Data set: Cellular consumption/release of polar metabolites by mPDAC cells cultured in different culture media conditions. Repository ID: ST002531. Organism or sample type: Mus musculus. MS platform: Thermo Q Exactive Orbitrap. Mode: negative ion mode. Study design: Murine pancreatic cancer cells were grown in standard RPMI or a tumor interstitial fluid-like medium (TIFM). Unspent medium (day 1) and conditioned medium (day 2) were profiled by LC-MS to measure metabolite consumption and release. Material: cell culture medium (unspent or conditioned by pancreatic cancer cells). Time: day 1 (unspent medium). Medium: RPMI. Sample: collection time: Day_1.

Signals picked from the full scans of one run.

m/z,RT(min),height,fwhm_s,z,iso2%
197.041,12.83,2.8e7,12,1,1
191.021,12.83,1.6e6,13,1,1
196.038,12.83,1.1e6,12,-,-
116.026,12.83,4.7e5,6,-,-
96.970,12.85,1.4e6,147,-,-
76.971,12.85,2.3e5,41,-,-
212.060,12.89,4.5e6,11,-,-
128.036,12.89,5.8e5,31,-,-
94.981,12.93,1.0e7,19,-,-
100.986,12.95,4.9e5,56,-,-
95.981,12.97,4.4e5,74,-,-
76.971,13.01,3.2e5,20,-,-
94.983,13.01,2.3e5,6,-,-
131.083,13.03,1.0e6,16,1,-
94.981,13.05,1.1e7,12,-,-
84.010,13.05,1.9e6,11,-,-
136.100,13.05,4.2e5,16,-,-
305.050,13.05,3.2e5,17,-,-
95.981,13.07,4.9e5,34,-,-
98.968,13.09,2.7e5,74,-,-
96.978,13.13,3.0e5,81,-,-
104.000,13.17,5.7e5,11,-,-
84.010,13.33,1.9e6,8,-,-
208.936,13.37,6.6e5,62,-,-
104.000,13.37,5.5e5,7,-,-
76.971,13.46,2.8e5,28,-,-
94.981,13.50,1.0e7,17,-,-
179.031,13.54,3.7e5,11,-,-
134.037,13.56,3.9e5,12,-,-
210.933,13.56,2.6e5,64,-,-
104.000,13.68,5.0e5,18,-,-
76.971,13.72,2.7e5,7,-,-
94.981,13.80,1.0e7,11,-,-
100.986,13.82,4.8e5,19,-,-
76.971,13.90,3.0e5,10,-,-
145.099,13.94,1.0e6,6,-,-
84.010,13.98,1.8e6,38,-,-
235.955,13.98,5.8e5,95,-,-
100.986,13.98,4.5e5,10,-,-
95.981,14.00,4.9e5,22,-,-
172.959,14.02,9.5e6,88,-,-
104.000,14.02,4.7e5,8,-,-
145.099,14.08,1.9e6,8,1,-
319.066,14.10,4.1e5,19,1,8
94.981,14.12,1.1e7,23,-,-
84.010,14.12,1.9e6,24,-,-
100.986,14.12,5.0e5,10,-,-
232.926,14.18,1.4e6,98,-,-
95.981,14.26,4.9e5,24,-,-
96.978,14.26,3.5e5,43,-,-
104.000,14.32,4.7e5,5,-,-
272.885,14.32,2.5e5,23,-,-
310.904,14.38,4.5e5,94,-,-
172.959,14.44,9.6e6,8,-,-
173.106,14.46,6.5e6,6,-,-
84.010,14.52,1.5e6,7,-,-
94.981,14.54,1.1e7,14,1,-
98.968,14.56,2.4e5,63,-,-
131.083,14.60,9.9e5,10,1,-
95.981,14.62,4.9e5,10,-,-
195.088,14.62,3.1e5,35,-,-
347.219,14.62,2.8e5,20,1,-
173.106,14.64,1.4e7,15,1,-
179.126,14.64,2.3e6,20,-,-
131.083,14.68,9.0e5,11,-,-
100.986,14.72,4.4e5,18,-,-
76.971,14.74,3.3e5,17,-,-
95.981,14.76,4.7e5,7,-,-
116.929,14.80,7.2e5,8,-,-
94.981,14.88,1.2e7,23,1,-
172.959,14.90,9.3e6,43,-,-
95.981,14.92,5.3e5,13,-,-
84.010,14.98,1.5e6,11,-,-
104.000,15.00,4.5e5,61,-,-
95.981,15.14,4.8e5,11,-,-
84.010,15.18,1.6e6,12,-,-
100.986,15.18,4.7e5,25,-,-
100.986,15.30,4.9e5,7,-,-
194.907,15.32,7.1e6,55,-,-
116.929,15.32,2.9e6,50,-,-
272.885,15.32,1.2e6,54,-,-
195.907,15.32,1.1e6,48,-,-
192.913,15.32,3.6e5,47,-,-
196.905,15.32,2.8e5,49,-,-
117.930,15.32,2.7e5,51,1,-
94.981,15.34,1.1e7,7,-,-
84.010,15.34,1.4e6,39,-,-
95.981,15.34,5.0e5,52,-,-
273.885,15.34,2.6e5,51,1,-
94.981,15.40,9.6e6,5,-,-
94.981,15.62,1.1e7,19,-,-
172.959,15.64,5.8e6,29,1,-
100.986,15.64,5.0e5,27,-,-
76.971,15.72,3.1e5,21,-,-
96.970,15.80,7.0e5,44,-,-
94.981,15.92,1.1e7,12,-,-
172.959,15.92,5.2e6,5,-,-
104.000,15.92,4.1e5,19,-,-
94.981,16.08,1.1e7,15,1,-
172.959,16.08,5.5e6,10,1,-
172.959,16.23,5.7e6,10,-,-
116.929,16.23,9.8e5,6,-,-
100.986,16.23,5.5e5,13,-,-
76.971,16.23,2.9e5,15,-,-
96.978,16.29,3.1e5,29,-,-
94.994,16.29,2.4e5,7,-,-
95.981,16.33,4.7e5,12,-,-
